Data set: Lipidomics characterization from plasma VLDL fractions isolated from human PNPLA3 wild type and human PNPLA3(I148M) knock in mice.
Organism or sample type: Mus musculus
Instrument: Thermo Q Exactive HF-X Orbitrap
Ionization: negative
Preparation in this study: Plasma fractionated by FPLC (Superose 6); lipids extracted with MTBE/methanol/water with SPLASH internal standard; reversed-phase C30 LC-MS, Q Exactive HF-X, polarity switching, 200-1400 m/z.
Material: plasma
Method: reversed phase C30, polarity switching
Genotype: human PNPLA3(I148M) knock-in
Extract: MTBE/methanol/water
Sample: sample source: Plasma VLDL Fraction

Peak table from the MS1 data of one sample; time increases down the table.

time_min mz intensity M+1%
2.80 256.9554 1.6e5 -
2.81 230.9559 9.1e4 -
2.84 590.3471 1.4e5 -
2.86 249.2141 7.0e4 -
2.92 224.9912 9.3e4 -
2.97 233.9308 2.2e5 -
2.97 339.2004 1.9e5 -
2.97 236.9297 1.2e5 -
2.97 250.9805 7.5e4 -
2.99 229.0080 7.2e4 -
3.04 343.9953 6.9e4 -
3.04 247.7945 6.6e4 -
3.05 248.9493 1.7e5 -
3.05 248.9451 1.5e5 -
3.05 227.9063 1.3e5 -
3.05 285.9090 1.0e5 -
3.05 224.8950 9.5e4 -
3.05 245.9890 6.8e4 -
3.08 249.0067 2.0e5 -
3.10 426.8863 7.5e4 -
3.11 590.8980 8.2e4 -
3.13 576.8824 8.8e4 -
3.13 208.0725 7.6e4 -
3.14 676.3068 1.1e5 -
3.14 508.8932 7.4e4 -
3.14 534.9316 7.0e4 -
3.16 550.9455 1.2e5 -
3.16 530.3026 7.4e4 -
3.16 621.8683 7.2e4 -
3.16 540.5598 6.9e4 -
3.17 248.8966 2.6e5 -
3.17 371.1190 1.4e5 -
3.17 372.1141 7.6e4 -
3.17 343.1240 6.5e4 -
3.19 343.0873 2.6e5 -
3.19 383.0801 1.2e5 -
3.19 272.0506 7.5e4 -
3.19 658.8202 7.4e4 -
3.19 204.9565 7.2e4 -
3.20 265.0714 1.6e5 -
3.20 609.3223 9.7e4 -
3.20 362.8760 6.6e4 -
3.23 225.7956 1.0e5 -
3.23 212.9648 7.0e4 -
3.23 573.8911 6.8e4 -
3.25 369.8785 2.1e5 -
3.25 244.0552 8.3e4 -
3.25 634.8806 7.5e4 -
3.25 248.8292 6.8e4 -
3.26 616.8703 8.8e4 -
3.28 248.9449 1.5e5 -
3.28 390.8218 7.0e4 -
3.30 452.2790 2.8e5 29
3.30 602.8545 8.3e4 -
3.31 316.0960 1.2e5 -
3.34 641.3788 1.2e5 -
3.34 506.3258 1.1e5 -
3.36 513.3693 2.2e5 29
3.39 248.7299 9.7e4 -
3.40 542.8532 7.3e4 -
3.42 844.9487 9.0e4 -
3.42 210.8977 7.0e4 -
3.42 588.8359 6.7e4 -
3.43 236.9297 1.1e5 -
3.43 638.8128 7.3e4 -
3.43 225.8971 6.6e4 -
3.45 238.0080 1.4e5 -
3.45 392.8199 9.3e4 -
3.46 249.0020 1.9e5 -
3.46 424.8885 1.5e5 -
3.49 248.9493 1.6e5 -
3.51 484.3326 1.5e5 -
3.54 478.2944 1.6e5 27
3.54 371.8763 9.7e4 -
3.57 492.8561 7.8e4 -
3.58 249.0092 1.1e5 -
3.64 249.0018 2.0e5 -
3.66 350.2706 2.0e5 -
3.66 249.0516 1.2e5 -
3.67 592.3625 8.7e4 -
3.70 248.7304 1.1e5 -
3.75 248.9494 1.4e5 -
3.75 331.9731 7.2e4 -
3.76 248.9538 2.8e5 -
3.81 224.9891 9.7e4 -
3.82 526.3521 1.6e5 35
3.84 227.0281 6.8e4 -
3.85 225.8971 7.9e4 -
3.85 576.8823 6.9e4 -
3.87 248.9413 2.8e5 -
3.93 554.3473 2.7e5 37
3.93 249.2138 7.2e4 -
3.94 248.7301 1.0e5 -
3.94 219.0984 7.1e4 -
3.96 285.9091 7.1e4 -
4.00 249.0058 2.5e5 -
4.03 552.3679 1.3e5 -
4.05 248.9369 1.0e5 -
4.06 588.8353 7.2e4 -
4.16 248.9438 2.4e5 -
4.19 224.9879 9.9e4 -
4.24 248.9538 2.9e5 -
4.25 222.8976 8.5e4 -
4.28 248.9494 1.9e5 -
4.31 338.2708 2.0e5 -
4.31 224.9911 1.0e5 -
4.31 576.8825 7.5e4 -
4.33 331.9730 8.0e4 -
4.33 304.9145 7.8e4 -
4.37 327.2334 2.0e5 -
4.39 248.7302 8.7e4 -
4.42 242.1766 6.7e4 -
4.43 446.9065 7.5e4 -
4.49 249.1179 6.9e4 -
4.51 236.9296 1.0e5 -
4.52 248.9494 1.9e5 -
4.52 480.9610 8.1e4 -
4.54 356.8882 6.5e4 -
4.55 257.9395 7.8e4 -
4.55 390.8220 7.1e4 -
4.57 224.9873 1.1e5 -
4.58 250.9809 2.1e5 -
4.58 248.9382 2.0e5 -
4.58 348.8586 1.2e5 -
4.58 362.8760 1.0e5 -
4.58 304.9145 8.1e4 -
4.60 326.2703 1.2e5 -
4.61 224.8033 7.6e4 -
4.61 262.9896 6.9e4 -
4.72 694.4315 1.2e5 -
4.72 561.8780 9.0e4 -
4.73 248.9419 2.4e5 -
4.73 556.8713 8.3e4 -
4.73 480.3100 6.9e4 -
4.73 490.8587 6.7e4 -
4.74 249.0506 2.7e5 -
4.76 303.2335 1.9e5 -
4.76 248.8266 7.0e4 -
4.77 247.7941 6.6e4 -
4.79 249.0018 2.0e5 -
4.80 346.9969 6.6e4 -
4.83 208.0725 8.9e4 -
4.85 249.2142 6.6e4 -
4.86 224.9891 1.1e5 -
4.86 248.7300 8.5e4 -
4.86 249.9638 8.0e4 -
4.88 212.9789 7.1e4 -
4.89 642.8072 1.1e5 -
4.91 636.3505 2.0e5 31
4.91 316.0960 8.4e4 -
4.91 230.0414 6.8e4 -
4.92 372.1140 6.8e4 -
4.94 371.1190 1.2e5 -
4.95 704.3379 7.3e4 -
4.97 492.8561 8.7e4 -
4.97 619.8710 7.1e4 -
4.97 272.0506 6.9e4 -
4.97 472.9110 6.6e4 -
4.98 263.9854 1.7e5 -
4.98 383.0800 8.3e4 -
4.98 229.0080 7.2e4 -
4.98 346.9973 6.9e4 -
5.01 594.3787 2.0e5 31
5.01 248.9445 1.8e5 -
5.01 554.9392 9.7e4 -
5.01 636.8777 6.9e4 -
5.01 660.8176 6.7e4 -
5.03 604.8516 2.6e5 -
5.03 538.9266 1.9e5 -
5.03 552.9425 1.6e5 -
5.03 616.8702 1.5e5 -
5.03 506.8719 8.6e4 -
5.03 600.9192 7.3e4 -
5.04 638.8130 1.3e5 -
5.04 571.8937 1.1e5 -
5.04 632.8834 8.9e4 -
5.04 668.8416 8.4e4 -
5.04 585.9098 7.9e4 -
5.04 587.9066 7.8e4 -
5.05 652.8283 1.9e5 -
5.05 576.8824 1.3e5 -
5.05 279.2334 1.1e5 -
5.05 249.9638 8.3e4 -
5.05 494.8529 8.1e4 -
5.05 666.8444 7.2e4 -
5.05 519.9185 7.0e4 -
5.07 574.8847 2.6e5 -
5.07 536.9293 1.9e5 -
5.07 550.9453 1.8e5 -
5.07 582.9093 1.5e5 -
5.07 640.8102 1.3e5 -
5.07 590.8975 1.2e5 -
5.07 522.9100 1.1e5 -
5.07 540.9239 1.1e5 -
5.07 534.9315 1.0e5 -
5.07 621.8680 8.1e4 -
5.07 598.9222 8.0e4 -
5.07 548.8829 7.7e4 -
5.07 688.7868 7.6e4 -
5.07 670.8391 7.5e4 -
5.07 589.9043 7.4e4 -
5.07 396.8916 6.6e4 -
5.08 486.9521 8.1e4 -
5.08 644.8048 7.8e4 -
5.10 656.8229 1.9e5 24
5.10 655.8290 6.6e4 -
5.11 248.7305 9.3e4 -
5.11 456.8979 8.8e4 -
5.11 548.9482 8.0e4 -
5.11 230.9560 7.7e4 -
5.13 690.7840 8.3e4 -
5.16 248.9409 2.5e5 -
5.20 248.9537 3.0e5 -
5.23 248.9438 2.1e5 -
5.23 249.0085 1.7e5 -
5.23 380.9313 6.8e4 -
5.25 352.8542 1.4e5 -
5.25 349.8733 9.3e4 -
5.31 236.9296 1.0e5 -
5.32 362.8759 7.7e4 -
5.32 250.1606 7.0e4 -
5.32 250.9806 7.0e4 -
5.34 638.8128 7.7e4 -
5.34 532.9314 6.5e4 -
5.35 248.8273 7.5e4 -
5.37 249.0020 2.1e5 -
5.37 844.9487 7.0e4 -
5.38 248.9402 1.9e5 -
5.38 239.9028 6.7e4 -
5.41 514.8937 6.8e4 -
5.43 331.9730 7.8e4 -
5.46 249.0054 2.3e5 -
5.47 272.0506 7.1e4 -
5.53 212.8817 2.2e5 -
5.53 380.9312 7.5e4 -
5.53 504.8775 7.2e4 -
5.55 248.9493 1.9e5 -
5.55 486.9525 7.0e4 -
5.55 221.8006 6.7e4 -
5.56 249.2141 8.1e4 -
5.56 248.8307 7.2e4 -
5.59 249.0026 1.8e5 -
5.59 325.1844 8.6e4 -
5.60 356.8885 6.5e4 -
5.62 250.9807 7.1e4 -
5.63 248.9538 3.0e5 -
5.66 492.8560 8.7e4 -
5.69 249.1183 7.2e4 -
5.75 224.9859 1.1e5 -
5.78 248.9426 2.5e5 -
5.78 212.9648 7.1e4 -
5.90 486.9519 7.8e4 -
5.92 426.8861 7.4e4 -
5.93 242.1765 7.7e4 -
5.96 249.0015 2.3e5 -
5.98 226.9655 8.7e4 -
5.98 548.8832 6.6e4 -
6.01 262.9895 7.8e4 -
6.05 582.3782 2.1e5 -
6.07 348.8572 6.6e4 -
6.10 584.8409 7.2e4 -
6.10 540.9235 6.5e4 -
6.17 224.9877 1.1e5 -
6.18 576.8824 8.6e4 -
6.21 248.9375 1.2e5 -
6.21 223.7979 7.0e4 -
6.24 325.1843 7.1e4 -
6.26 542.8535 9.7e4 -
6.26 380.9312 7.6e4 -
6.29 248.9446 2.4e5 -
6.29 248.8279 7.5e4 -
6.33 304.9144 6.9e4 -
6.35 248.7301 8.6e4 -
6.35 212.9648 6.7e4 -
6.36 392.8199 7.3e4 -
6.41 346.9974 7.3e4 -
6.48 210.8838 2.4e5 -
6.48 212.8817 1.9e5 -
6.48 219.0984 8.2e4 -
6.48 227.9067 8.1e4 -
6.48 235.9192 6.8e4 -
6.50 482.9577 2.9e5 22
6.50 600.8535 1.0e5 -
6.50 574.8189 8.8e4 -
6.50 504.8770 8.7e4 -
6.50 558.8687 6.9e4 -
6.51 540.8582 2.7e5 -
6.51 624.8586 2.6e5 -
6.51 534.9315 2.4e5 -
6.51 640.8103 2.3e5 -
6.51 582.9093 2.3e5 -
6.51 634.8806 2.3e5 -
6.51 500.9067 2.2e5 -
6.51 586.8382 2.0e5 -
6.51 588.8354 1.9e5 -
6.51 590.8978 1.8e5 -
6.51 456.8979 1.6e5 -
6.51 556.8710 1.6e5 -
6.51 506.8719 1.5e5 -
6.51 584.8411 1.5e5 -
6.51 494.8530 1.3e5 -
6.51 532.9315 1.2e5 -
6.51 566.8925 1.1e5 -
6.51 376.0680 9.9e4 -
6.51 508.8691 9.7e4 -
6.51 570.8250 8.9e4 -
6.51 686.7903 8.7e4 -
6.53 552.9425 3.0e5 -
6.53 550.9454 2.9e5 -
6.53 536.8641 2.6e5 -
6.53 652.8290 2.5e5 -
6.53 642.8073 2.4e5 -
6.53 610.8429 2.2e5 -
6.53 514.9215 1.9e5 -
6.53 844.9487 1.8e5 -
6.53 458.8947 1.5e5 -
6.53 466.9449 1.5e5 -
6.53 542.8540 1.5e5 -
6.53 522.9101 1.4e5 -
6.53 690.7838 1.4e5 -
6.53 572.8220 1.3e5 -
6.53 490.8586 1.2e5 -
6.53 598.9222 1.2e5 -
6.53 534.8668 1.2e5 -
6.53 590.8323 1.1e5 -
6.53 612.8395 9.9e4 -
6.53 770.9607 9.3e4 -
6.53 638.8737 9.0e4 -
6.53 474.9077 8.9e4 -
6.53 688.9579 8.4e4 -
6.53 540.8343 8.4e4 -
6.53 434.9805 7.8e4 -
6.53 474.9324 7.4e4 -
6.53 436.9516 6.8e4 -
6.54 540.9237 1.9e5 -
6.54 602.8538 1.9e5 -
6.54 486.9518 1.8e5 -
6.54 600.9193 1.7e5 -
6.54 480.9606 1.6e5 -
6.54 492.8560 1.6e5 -
6.54 636.8779 1.5e5 -
6.54 548.8831 1.4e5 -
6.54 255.2330 1.4e5 -
6.54 670.8387 1.3e5 -
6.54 460.8921 1.2e5 -
6.54 472.9112 1.1e5 -
6.54 644.8044 1.1e5 -
6.54 208.0725 8.5e4 -
6.54 454.9006 7.1e4 -
6.54 262.9896 6.9e4 -
6.54 674.7712 6.7e4 -
6.54 357.1163 6.6e4 -
6.54 236.1057 6.5e4 -
6.55 616.8703 1.9e5 -
6.55 638.8131 1.8e5 -
6.55 666.8442 1.6e5 -
6.55 477.3052 1.4e5 -
6.55 548.9482 1.4e5 -
6.55 470.9131 9.2e4 -
6.55 655.8293 9.0e4 -
6.55 605.8549 8.7e4 -
6.57 688.7871 1.2e5 -
6.57 692.7814 1.1e5 -
6.57 253.1446 7.1e4 -
6.60 463.2899 7.7e4 -
6.61 607.8521 1.1e5 -
6.63 508.8934 1.6e5 -
6.63 212.9789 1.2e5 -
6.63 225.9083 1.2e5 -
6.63 346.8598 8.2e4 -
6.63 544.8487 7.8e4 -
6.63 294.9539 7.8e4 -
6.64 602.9166 1.3e5 -
6.64 623.8650 1.1e5 -
6.64 514.8940 1.0e5 -
6.64 236.9298 1.0e5 -
6.64 626.8556 9.6e4 -
6.66 658.8199 1.9e5 -
6.66 668.8420 1.6e5 -
6.66 632.8834 1.5e5 -
6.66 650.8318 1.1e5 -
6.66 249.9639 1.0e5 -
6.66 354.3022 8.6e4 -
6.66 469.9462 8.0e4 -
6.66 794.9514 7.5e4 -
6.66 471.9427 7.2e4 -
6.66 517.9218 6.6e4 -
6.67 281.2493 2.0e5 -
6.67 554.9392 1.6e5 -
6.67 564.8955 1.0e5 -
6.67 396.8915 8.8e4 -
6.67 494.8718 7.3e4 -
6.67 299.0981 7.1e4 -
6.69 590.8320 1.0e5 -
6.69 250.9806 9.1e4 -
6.70 585.9096 1.3e5 -
6.70 384.9485 7.1e4 -
6.70 672.8358 6.6e4 -
6.72 452.9233 9.3e4 -
6.72 372.1141 7.8e4 -
